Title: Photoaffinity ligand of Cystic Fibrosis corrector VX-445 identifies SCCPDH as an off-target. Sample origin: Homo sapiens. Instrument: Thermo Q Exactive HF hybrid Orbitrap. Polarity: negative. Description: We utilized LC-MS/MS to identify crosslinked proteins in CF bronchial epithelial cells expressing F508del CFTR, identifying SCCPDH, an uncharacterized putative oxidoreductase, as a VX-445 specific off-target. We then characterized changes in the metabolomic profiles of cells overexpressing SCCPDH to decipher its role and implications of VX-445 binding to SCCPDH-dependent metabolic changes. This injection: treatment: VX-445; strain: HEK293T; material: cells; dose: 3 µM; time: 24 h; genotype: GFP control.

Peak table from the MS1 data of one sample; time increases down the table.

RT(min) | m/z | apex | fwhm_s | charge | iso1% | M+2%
14.65 | 91.030 | 3.3e4 | 6 | - | - | -
14.65 | 134.046 | 7.3e4 | 4 | - | - | -
14.66 | 132.867 | 1.2e5 | 4 | - | - | -
14.66 | 191.019 | 1.2e5 | 3 | - | - | -
14.67 | 146.965 | 4.7e4 | 13 | - | - | -
14.69 | 89.024 | 2.0e5 | 11 | - | - | -
14.69 | 191.019 | 1.2e5 | 3 | - | - | -
14.70 | 78.959 | 1.2e5 | 3 | - | - | -
14.70 | 112.985 | 2.2e5 | 5 | - | - | -
14.71 | 134.046 | 7.9e4 | 4 | - | - | -
14.71 | 190.928 | 6.4e4 | 7 | - | - | -
14.71 | 107.024 | 5.5e4 | 3 | - | - | -
14.71 | 116.928 | 4.7e4 | 28 | - | - | -
14.71 | 84.009 | 2.4e4 | 214 | - | - | -
14.73 | 83.025 | 3.0e4 | 148 | - | - | -
14.74 | 78.959 | 1.1e5 | 2 | - | - | -
14.75 | 107.025 | 5.4e4 | 3 | - | - | -
14.76 | 78.959 | 1.2e5 | 4 | - | - | -
14.77 | 191.019 | 1.2e5 | 4 | - | - | -
14.77 | 104.025 | 4.4e4 | 13 | - | - | -
14.77 | 134.046 | 7.4e4 | 1 | - | - | -
14.78 | 190.928 | 6.7e4 | 3 | - | - | -
14.79 | 112.985 | 2.2e5 | 5 | - | - | -
14.79 | 89.024 | 1.9e5 | 8 | - | - | -
14.79 | 109.040 | 4.1e4 | 11 | - | - | -
14.80 | 191.019 | 1.1e5 | 2 | - | - | -
14.81 | 95.025 | 3.7e4 | 5 | - | - | -
14.82 | 78.959 | 1.2e5 | 6 | - | - | -
14.82 | 121.040 | 3.5e4 | 139 | - | - | -
14.82 | 91.030 | 2.9e4 | 6 | - | - | -
14.83 | 134.046 | 7.7e4 | 9 | - | - | -
14.83 | 107.025 | 5.6e4 | 4 | - | - | -
14.84 | 190.928 | 6.3e4 | 3 | - | - | -
14.84 | 106.041 | 7.8e4 | 5 | - | - | -
14.86 | 146.965 | 5.0e4 | 11 | - | - | -
14.86 | 190.928 | 6.1e4 | 1 | 1 | 4 | -
14.89 | 106.041 | 7.6e4 | 4 | - | - | -
14.90 | 191.019 | 1.1e5 | 8 | - | - | -
14.90 | 90.010 | 5.6e4 | 3 | - | - | -
14.90 | 104.025 | 4.6e4 | 17 | - | - | -
14.91 | 107.025 | 5.6e4 | 8 | - | - | -
14.91 | 146.965 | 5.3e4 | 5 | - | - | -
14.92 | 94.005 | 2.5e4 | 35 | - | - | -
14.92 | 78.959 | 1.2e5 | 3 | - | - | -
14.93 | 106.041 | 7.4e4 | 2 | - | - | -
14.94 | 112.985 | 2.2e5 | 5 | - | - | -
14.97 | 190.928 | 6.6e4 | 6 | 1 | 4 | -
14.97 | 158.978 | 2.8e4 | 23 | - | - | -
14.97 | 132.867 | 1.2e5 | 21 | - | - | -
14.97 | 116.928 | 4.4e4 | 9 | - | - | -
14.98 | 90.010 | 6.0e4 | 9 | - | - | -
15.00 | 121.040 | 3.4e4 | 6 | - | - | -
15.01 | 191.019 | 1.0e5 | 2 | - | - | -
15.01 | 106.041 | 7.2e4 | 9 | - | - | -
15.01 | 109.040 | 4.2e4 | 5 | - | - | -
15.03 | 132.867 | 1.1e5 | 1 | - | - | -
15.04 | 146.965 | 5.2e4 | 7 | - | - | -
15.04 | 89.024 | 2.0e5 | 8 | - | - | -
15.04 | 112.985 | 2.1e5 | 10 | - | - | -
15.05 | 191.019 | 1.1e5 | 3 | - | - | -
15.06 | 78.959 | 1.1e5 | 7 | - | - | -
15.10 | 90.010 | 5.9e4 | 5 | 1 | 5 | -
15.11 | 107.025 | 5.6e4 | 8 | - | - | -
15.11 | 116.928 | 4.3e4 | 4 | - | - | -
15.11 | 89.024 | 1.9e5 | 3 | - | - | -
15.12 | 164.956 | 3.4e4 | 25 | - | - | -
15.12 | 78.959 | 1.1e5 | 3 | - | - | -
15.14 | 91.030 | 3.1e4 | 5 | - | - | -
15.15 | 106.041 | 1.1e5 | 3 | - | - | -
15.15 | 190.928 | 6.2e4 | 1 | - | - | -
15.15 | 104.025 | 4.4e4 | 7 | - | - | -
15.15 | 83.025 | 3.2e4 | 18 | - | - | -
15.15 | 112.985 | 2.2e5 | 2 | - | - | -
15.15 | 132.867 | 1.2e5 | 2 | - | - | -
15.15 | 134.046 | 7.5e4 | 5 | - | - | -
15.15 | 109.040 | 4.4e4 | 18 | - | - | -
15.17 | 190.928 | 6.1e4 | 2 | - | - | -
15.19 | 112.985 | 2.2e5 | 4 | - | - | -
15.19 | 134.046 | 7.2e4 | 1 | - | - | -
15.19 | 190.928 | 6.6e4 | 3 | - | - | -
15.20 | 132.867 | 1.3e5 | 3 | - | - | -
15.20 | 90.010 | 6.0e4 | 4 | 1 | 6 | -
15.20 | 107.024 | 5.7e4 | 2 | - | - | -
15.20 | 89.024 | 2.0e5 | 15 | - | - | -
15.22 | 146.938 | 4.9e4 | 16 | - | - | -
15.23 | 134.046 | 7.4e4 | 3 | - | - | -
15.25 | 191.019 | 1.0e5 | 2 | - | - | -
15.25 | 106.041 | 8.6e4 | 5 | - | - | -
15.26 | 190.928 | 6.6e4 | 3 | - | - | -
15.26 | 112.985 | 2.2e5 | 5 | - | - | -
15.27 | 132.867 | 1.3e5 | 7 | - | - | -
15.27 | 78.959 | 1.1e5 | 9 | - | - | -
15.28 | 83.025 | 2.6e4 | 8 | - | - | -
15.29 | 134.046 | 7.1e4 | 3 | - | - | -
15.29 | 190.928 | 6.2e4 | 2 | - | - | -
15.30 | 132.867 | 1.2e5 | 1 | - | - | -
15.30 | 116.928 | 4.0e4 | 3 | - | - | -
15.33 | 146.965 | 6.1e4 | 20 | - | - | -
15.34 | 109.040 | 1.1e5 | 1 | - | - | -
15.34 | 107.025 | 7.9e4 | 11 | 1 | 6 | -
15.34 | 88.988 | 7.8e4 | 1 | - | - | -
15.34 | 90.010 | 7.0e4 | 2 | 1 | 4 | -
15.34 | 122.035 | 5.4e4 | 1 | - | - | -
15.34 | 92.025 | 5.1e4 | 1 | - | - | -
15.34 | 104.025 | 5.1e4 | 7 | - | - | -
15.34 | 95.025 | 5.0e4 | 56 | - | - | -
15.34 | 136.051 | 4.9e4 | 1 | - | - | -
15.34 | 121.040 | 4.0e4 | 32 | 1 | 10 | -
15.34 | 91.030 | 3.7e4 | 15 | - | - | -
15.34 | 84.009 | 3.7e4 | 22 | - | - | -
15.34 | 82.030 | 3.2e4 | 1 | - | - | -
15.34 | 116.025 | 3.1e4 | 35 | - | - | -
15.34 | 72.993 | 3.0e4 | 1 | - | - | -
15.34 | 134.035 | 2.9e4 | 2 | - | - | -
15.34 | 98.025 | 2.9e4 | 1 | - | - | -
15.34 | 107.036 | 2.8e4 | 1 | - | - | -
15.34 | 93.009 | 2.8e4 | 88 | - | - | -
15.34 | 125.035 | 2.6e4 | 1 | - | - | -
15.34 | 164.046 | 2.5e4 | 60 | - | - | -
15.34 | 130.040 | 2.5e4 | 505 | - | - | -
15.34 | 88.004 | 2.5e4 | 1 | - | - | -
15.34 | 148.051 | 2.3e4 | 1 | - | - | -
15.34 | 120.056 | 2.3e4 | 1 | - | - | -
15.34 | 75.009 | 2.2e4 | 6 | - | - | -
15.34 | 134.046 | 7.0e4 | 3 | - | - | -
15.35 | 191.019 | 9.3e4 | 2 | - | - | -
15.36 | 132.867 | 1.2e5 | 4 | - | - | -
15.36 | 134.046 | 7.6e4 | 3 | - | - | -
15.36 | 190.928 | 6.5e4 | 13 | - | - | -
15.36 | 90.010 | 5.2e4 | 2 | - | - | -
15.39 | 174.955 | 2.3e5 | 2 | - | - | -
15.42 | 191.019 | 9.6e4 | 4 | - | - | -
15.43 | 134.047 | 7.1e4 | 3 | - | - | -
15.43 | 90.010 | 5.6e4 | 1 | 1 | 5 | -
15.43 | 106.041 | 7.3e4 | 3 | - | - | -
15.44 | 191.019 | 9.3e4 | 2 | - | - | -
15.45 | 90.010 | 5.7e4 | 3 | - | - | -
15.45 | 174.955 | 2.3e5 | 4 | - | - | -
15.46 | 134.046 | 6.9e4 | 3 | - | - | -
15.47 | 146.965 | 5.9e4 | 6 | - | - | -
15.47 | 104.025 | 4.4e4 | 5 | - | - | -
15.48 | 78.959 | 1.1e5 | 6 | - | - | -
15.48 | 107.025 | 5.6e4 | 6 | - | - | -
15.50 | 106.041 | 8.3e4 | 5 | - | - | -
15.50 | 174.955 | 2.2e5 | 1 | - | - | -
15.50 | 78.959 | 1.2e5 | 3 | - | - | -
15.50 | 90.010 | 5.7e4 | 2 | - | - | -
15.50 | 104.025 | 4.6e4 | 7 | 1 | 6 | -
15.50 | 116.928 | 4.2e4 | 5 | - | - | -
15.51 | 164.956 | 3.5e4 | 15 | - | - | -
15.55 | 132.867 | 1.3e5 | 7 | - | - | -
15.55 | 134.046 | 7.3e4 | 3 | - | - | -
15.55 | 90.010 | 5.8e4 | 4 | 1 | 5 | -
15.56 | 109.040 | 4.4e4 | 7 | - | - | -
15.56 | 91.030 | 3.7e4 | 12 | - | - | -
15.57 | 112.985 | 2.2e5 | 7 | - | - | -
15.58 | 190.928 | 6.4e4 | 4 | 1 | 4 | -
15.62 | 174.955 | 2.3e5 | 3 | - | - | -
15.62 | 112.985 | 2.2e5 | 6 | - | - | -
15.62 | 191.019 | 9.0e4 | 2 | - | - | -
15.62 | 107.025 | 5.7e4 | 2 | - | - | -
15.63 | 78.959 | 1.1e5 | 2 | - | - | -
15.63 | 146.965 | 5.6e4 | 2 | - | - | -
15.65 | 190.928 | 6.6e4 | 7 | - | - | -
15.66 | 191.019 | 8.1e4 | 4 | - | - | -
15.66 | 116.928 | 4.2e4 | 8 | - | - | -
15.67 | 106.040 | 7.9e4 | 6 | - | - | -
15.68 | 107.025 | 5.3e4 | 9 | - | - | -
15.69 | 132.867 | 1.3e5 | 6 | - | - | -
15.70 | 78.959 | 1.1e5 | 5 | - | - | -
15.70 | 106.041 | 9.9e4 | 7 | - | - | -
15.70 | 134.046 | 7.5e4 | 9 | - | - | -
15.70 | 90.010 | 6.1e4 | 3 | 1 | 5 | -
15.70 | 109.040 | 4.5e4 | 9 | - | - | -
15.70 | 84.009 | 2.4e4 | 19 | - | - | -
15.72 | 112.985 | 2.2e5 | 3 | - | - | -
15.72 | 191.019 | 8.3e4 | 1 | - | - | -
15.72 | 190.928 | 6.7e4 | 3 | 1 | 4 | -
15.72 | 90.010 | 5.5e4 | 7 | - | - | -
15.73 | 121.040 | 3.4e4 | 11 | - | - | -
15.73 | 91.030 | 3.1e4 | 4 | - | - | -
15.74 | 132.867 | 1.4e5 | 3 | - | - | -
15.76 | 78.959 | 1.1e5 | 3 | - | - | -
15.77 | 116.928 | 4.2e4 | 2 | - | - | -
15.80 | 190.928 | 6.6e4 | 8 | - | - | -
15.80 | 90.010 | 5.8e4 | 3 | - | - | -
15.80 | 231.931 | 3.1e4 | 67 | - | - | -
15.81 | 132.867 | 1.4e5 | 3 | - | - | -
15.81 | 191.019 | 8.0e4 | 6 | - | - | -
15.81 | 104.025 | 4.6e4 | 13 | - | - | -
15.82 | 78.959 | 1.0e5 | 3 | - | - | -
15.85 | 174.955 | 2.2e5 | 1 | - | - | -
15.85 | 78.959 | 1.0e5 | 6 | - | - | -
15.87 | 89.024 | 2.1e5 | 14 | - | - | -
15.87 | 132.867 | 1.4e5 | 3 | - | - | -
15.87 | 134.046 | 7.8e4 | 11 | - | - | -
15.87 | 90.010 | 6.1e4 | 1 | - | - | -
15.87 | 107.025 | 5.9e4 | 7 | - | - | -
15.87 | 104.025 | 4.9e4 | 3 | - | - | -
15.88 | 116.928 | 4.1e4 | 10 | - | - | -
15.89 | 146.965 | 6.3e4 | 22 | - | - | -
15.89 | 90.010 | 5.6e4 | 2 | - | - | -
15.89 | 91.030 | 3.3e4 | 17 | - | - | -
15.90 | 132.867 | 1.4e5 | 3 | - | - | -
15.90 | 134.046 | 6.7e4 | 3 | - | - | -
15.91 | 104.025 | 4.6e4 | 1 | - | - | -
15.92 | 78.959 | 1.0e5 | 5 | - | - | -
15.92 | 190.928 | 6.4e4 | 3 | - | - | -
15.93 | 162.838 | 2.5e4 | 74 | - | - | -
15.93 | 106.041 | 8.4e4 | 3 | - | - | -
15.93 | 90.010 | 6.1e4 | 5 | - | - | -
15.94 | 78.959 | 1.0e5 | 2 | - | - | -
15.94 | 116.928 | 3.9e4 | 6 | - | - | -
15.94 | 134.046 | 6.9e4 | 2 | - | - | -
15.94 | 107.025 | 5.9e4 | 17 | - | - | -
15.95 | 174.955 | 2.3e5 | 5 | - | - | -
15.95 | 104.025 | 4.8e4 | 10 | - | - | -
15.96 | 132.867 | 1.3e5 | 1 | - | - | -
15.98 | 134.046 | 7.4e4 | 3 | - | - | -
15.98 | 107.025 | 5.4e4 | 3 | - | - | -
15.98 | 95.025 | 3.7e4 | 3 | 1 | 6 | -
15.98 | 121.040 | 3.7e4 | 45 | - | - | -
15.99 | 190.928 | 6.0e4 | 1 | - | - | -
16.00 | 174.955 | 2.2e5 | 3 | - | - | -
16.00 | 78.959 | 1.1e5 | 4 | - | - | -
16.00 | 106.040 | 8.7e4 | 25 | 1 | 6 | -
16.02 | 174.955 | 2.3e5 | 2 | - | - | -
16.04 | 90.010 | 5.4e4 | 3 | - | - | -
16.05 | 95.025 | 3.5e4 | 6 | - | - | -
16.05 | 191.019 | 7.3e4 | 3 | - | - | -
16.06 | 146.965 | 6.2e4 | 4 | - | - | -
16.06 | 116.928 | 4.2e4 | 13 | - | - | -
16.06 | 160.841 | 2.7e4 | 86 | - | - | -
16.07 | 89.024 | 1.8e5 | 2 | - | - | -
16.07 | 134.046 | 7.4e4 | 3 | - | - | -
16.08 | 132.867 | 1.4e5 | 7 | - | - | -
16.09 | 90.010 | 5.7e4 | 2 | - | - | -
16.11 | 146.965 | 6.7e4 | 2 | - | - | -
16.12 | 146.965 | 6.7e4 | 9 | - | - | -
16.13 | 104.025 | 4.4e4 | 4 | 1 | 7 | -
16.14 | 132.867 | 1.4e5 | 3 | - | - | -
16.14 | 190.928 | 6.8e4 | 12 | - | - | -
16.14 | 174.955 | 2.3e5 | 3 | - | - | -
16.14 | 89.024 | 2.0e5 | 7 | - | - | -
16.14 | 90.010 | 6.0e4 | 3 | 1 | 5 | -
16.14 | 180.973 | 4.2e4 | 172 | - | - | -
16.15 | 78.959 | 1.1e5 | 3 | - | - | -
16.16 | 91.030 | 3.2e4 | 15 | - | - | -
16.19 | 109.040 | 4.2e4 | 3 | 1 | 7 | -
16.20 | 90.010 | 6.1e4 | 2 | 1 | 6 | -
16.21 | 107.025 | 5.6e4 | 2 | - | - | -
16.22 | 174.955 | 2.3e5 | 4 | - | - | -
16.23 | 191.019 | 6.7e4 | 2 | - | - | -
16.24 | 112.985 | 2.3e5 | 22 | - | - | -
16.24 | 132.867 | 1.3e5 | 2 | - | - | -
16.25 | 89.024 | 1.8e5 | 3 | - | - | -
16.25 | 134.046 | 6.9e4 | 6 | - | - | -
16.25 | 134.865 | 4.5e4 | 836 | - | - | -
16.25 | 109.040 | 4.4e4 | 5 | 1 | 7 | -
16.26 | 112.985 | 2.3e5 | 7 | - | - | -
16.28 | 112.985 | 2.2e5 | 1 | - | - | -
16.28 | 90.010 | 6.0e4 | 6 | - | - | -
16.29 | 134.046 | 7.4e4 | 2 | - | - | -
16.29 | 191.019 | 6.9e4 | 3 | - | - | -
16.29 | 164.956 | 3.4e4 | 46 | - | - | -
16.31 | 146.965 | 7.0e4 | 11 | - | - | -
16.32 | 78.959 | 9.9e4 | 3 | - | - | -
16.33 | 174.955 | 2.3e5 | 7 | - | - | -
16.33 | 91.030 | 3.3e4 | 4 | - | - | -
16.33 | 84.009 | 2.7e4 | 62 | - | - | -
16.34 | 190.928 | 7.2e4 | 7 | - | - | -
16.34 | 107.025 | 6.1e4 | 14 | - | - | -
16.35 | 191.019 | 6.8e4 | 14 | - | - | -
16.35 | 104.025 | 5.2e4 | 10 | - | - | -
16.35 | 109.040 | 4.2e4 | 3 | - | - | -
16.39 | 190.928 | 6.7e4 | 4 | - | - | -
16.40 | 132.867 | 1.4e5 | 2 | - | - | -
16.41 | 90.010 | 5.8e4 | 7 | - | - | -
16.42 | 91.030 | 3.4e4 | 9 | - | - | -
16.43 | 174.955 | 2.3e5 | 9 | - | - | -
16.43 | 146.965 | 6.5e4 | 3 | - | - | -
16.45 | 78.959 | 1.0e5 | 11 | - | - | -
16.45 | 116.928 | 4.2e4 | 13 | - | - | -
16.47 | 132.867 | 1.3e5 | 6 | - | - | -
16.51 | 174.955 | 2.2e5 | 3 | - | - | -
16.52 | 83.025 | 3.2e4 | 17 | - | - | -
16.52 | 116.025 | 2.9e4 | 12 | - | - | -
16.54 | 134.046 | 6.9e4 | 1 | - | - | -
16.55 | 112.985 | 2.3e5 | 6 | - | - | -
16.55 | 89.024 | 2.0e5 | 9 | - | - | -
16.55 | 132.867 | 1.4e5 | 4 | - | - | -
16.55 | 106.041 | 8.1e4 | 4 | - | - | -
16.55 | 90.010 | 5.8e4 | 15 | - | - | -
16.55 | 107.025 | 5.6e4 | 5 | - | - | -
16.55 | 95.025 | 3.7e4 | 22 | - | - | -
16.55 | 93.009 | 2.8e4 | 63 | - | - | -
16.56 | 174.955 | 2.2e5 | 1 | - | - | -
16.59 | 132.867 | 1.3e5 | 2 | - | - | -
16.59 | 191.019 | 6.4e4 | 4 | - | - | -
16.60 | 134.047 | 7.0e4 | 3 | - | - | -
16.61 | 174.956 | 2.3e5 | 3 | - | - | -
16.61 | 106.041 | 6.4e4 | 2 | - | - | -
16.61 | 191.019 | 6.1e4 | 2 | - | - | -
16.62 | 134.046 | 6.8e4 | 2 | - | - | -
16.64 | 107.025 | 5.9e4 | 9 | - | - | -
16.64 | 116.928 | 4.2e4 | 10 | - | - | -
16.65 | 146.965 | 7.1e4 | 15 | - | - | -
16.66 | 132.867 | 1.3e5 | 5 | - | - | -
16.66 | 134.046 | 7.0e4 | 2 | - | - | -
16.66 | 174.955 | 2.2e5 | 2 | - | - | -
16.66 | 190.928 | 7.2e4 | 21 | - | - | -
16.67 | 78.959 | 9.7e4 | 6 | - | - | -
16.67 | 109.040 | 4.3e4 | 4 | - | - | -
16.67 | 89.024 | 1.8e5 | 4 | - | - | -
16.67 | 106.041 | 7.8e4 | 4 | - | - | -
16.69 | 174.955 | 2.2e5 | 2 | - | - | -
16.70 | 132.867 | 1.4e5 | 2 | - | - | -
16.70 | 78.959 | 9.7e4 | 3 | - | - | -
16.70 | 191.019 | 6.0e4 | 15 | - | - | -
16.70 | 104.025 | 4.9e4 | 41 | - | - | -
16.71 | 106.040 | 7.5e4 | 2 | - | - | -
16.71 | 109.040 | 4.0e4 | 2 | - | - | -
16.72 | 90.010 | 5.4e4 | 3 | - | - | -
16.72 | 91.030 | 3.5e4 | 14 | - | - | -
16.73 | 89.024 | 1.9e5 | 2 | - | - | -
16.73 | 174.955 | 2.3e5 | 2 | - | - | -
16.74 | 146.965 | 6.8e4 | 4 | - | - | -
16.74 | 109.040 | 4.2e4 | 7 | - | - | -
16.74 | 78.959 | 9.9e4 | 2 | - | - | -
16.75 | 106.041 | 8.0e4 | 3 | 1 | 6 | -
16.75 | 83.025 | 2.8e4 | 19 | - | - | -
16.76 | 107.024 | 5.0e4 | 2 | - | - | -
16.77 | 134.047 | 6.6e4 | 2 | - | - | -
16.77 | 91.030 | 3.1e4 | 4 | - | - | -
16.78 | 78.959 | 9.9e4 | 3 | - | - | -
16.78 | 132.867 | 1.4e5 | 6 | - | - | -
16.80 | 134.046 | 7.3e4 | 2 | - | - | -
16.80 | 90.010 | 6.2e4 | 5 | - | - | -
16.81 | 146.938 | 4.7e4 | 147 | - | - | -
16.82 | 107.025 | 6.1e4 | 7 | - | - | -
16.82 | 90.010 | 5.6e4 | 2 | - | - | -
16.82 | 174.956 | 2.3e5 | 2 | - | - | -
16.82 | 146.965 | 7.2e4 | 3 | - | - | -
16.82 | 162.838 | 3.1e4 | 67 | - | - | -
16.83 | 132.867 | 1.2e5 | 1 | - | - | -
16.84 | 106.041 | 6.4e4 | 4 | - | - | -
16.84 | 121.040 | 3.6e4 | 21 | - | - | -
16.84 | 134.046 | 6.4e4 | 2 | - | - | -
16.85 | 174.955 | 2.3e5 | 3 | - | - | -
16.86 | 190.928 | 7.1e4 | 5 | - | - | -
16.86 | 164.956 | 3.5e4 | 49 | - | - | -
16.87 | 91.030 | 3.0e4 | 6 | - | - | -
16.88 | 132.867 | 1.3e5 | 4 | - | - | -
16.88 | 96.960 | 2.6e4 | 42 | - | - | -
16.89 | 116.928 | 4.1e4 | 18 | - | - | -
16.90 | 90.010 | 6.0e4 | 11 | - | - | -
16.90 | 84.009 | 2.7e4 | 24 | - | - | -
16.91 | 89.024 | 1.9e5 | 12 | - | - | -
16.91 | 107.025 | 5.6e4 | 8 | - | - | -
16.91 | 174.955 | 2.3e5 | 3 | - | - | -
16.91 | 78.959 | 1.0e5 | 8 | - | - | -
16.94 | 174.955 | 2.2e5 | 5 | - | - | -
16.96 | 132.867 | 1.4e5 | 2 | - | - | -
16.96 | 78.959 | 9.2e4 | 2 | - | - | -
16.96 | 95.025 | 3.7e4 | 5 | - | - | -
16.96 | 106.041 | 8.2e4 | 3 | - | - | -
16.97 | 190.928 | 5.9e4 | 2 | - | - | -
16.99 | 132.867 | 1.3e5 | 3 | - | - | -
17.00 | 78.959 | 9.6e4 | 7 | - | - | -
17.03 | 180.973 | 4.3e4 | 118 | - | - | -
17.03 | 174.956 | 2.3e5 | 2 | - | - | -
17.03 | 107.025 | 5.9e4 | 7 | - | - | -
17.04 | 95.025 | 3.9e4 | 6 | - | - | -
17.05 | 190.928 | 6.8e4 | 4 | - | - | -
17.05 | 90.010 | 5.8e4 | 8 | - | - | -
17.05 | 134.046 | 7.9e4 | 12 | - | - | -
17.06 | 121.040 | 3.6e4 | 15 | - | - | -
17.06 | 132.867 | 1.4e5 | 4 | - | - | -
17.07 | 191.019 | 5.2e4 | 2 | - | - | -
17.07 | 93.009 | 2.7e4 | 33 | - | - | -
17.08 | 112.985 | 2.2e5 | 4 | - | - | -
17.08 | 158.978 | 2.8e4 | 364 | - | - | -
17.10 | 112.985 | 2.3e5 | 3 | - | - | -
17.10 | 146.965 | 7.6e4 | 10 | - | - | -
17.10 | 134.046 | 7.0e4 | 16 | - | - | -
17.10 | 174.955 | 2.3e5 | 10 | - | - | -
17.10 | 106.041 | 7.3e4 | 9 | - | - | -
17.13 | 132.867 | 1.4e5 | 4 | - | - | -
17.14 | 78.959 | 9.1e4 | 4 | - | - | -
17.17 | 112.985 | 2.2e5 | 2 | - | - | -
17.17 | 106.040 | 9.2e4 | 7 | - | - | -
17.17 | 109.040 | 4.8e4 | 27 | 1 | 7 | -
17.17 | 91.030 | 3.3e4 | 3 | - | - | -
17.18 | 132.867 | 1.2e5 | 2 | - | - | -
17.19 | 132.867 | 1.3e5 | 4 | - | - | -
17.20 | 90.010 | 5.7e4 | 6 | - | - | -
17.20 | 121.040 | 4.0e4 | 19 | - | - | -
17.21 | 112.985 | 2.3e5 | 4 | - | - | -
17.22 | 89.024 | 1.9e5 | 5 | - | - | -
17.23 | 174.955 | 2.2e5 | 2 | - | - | -
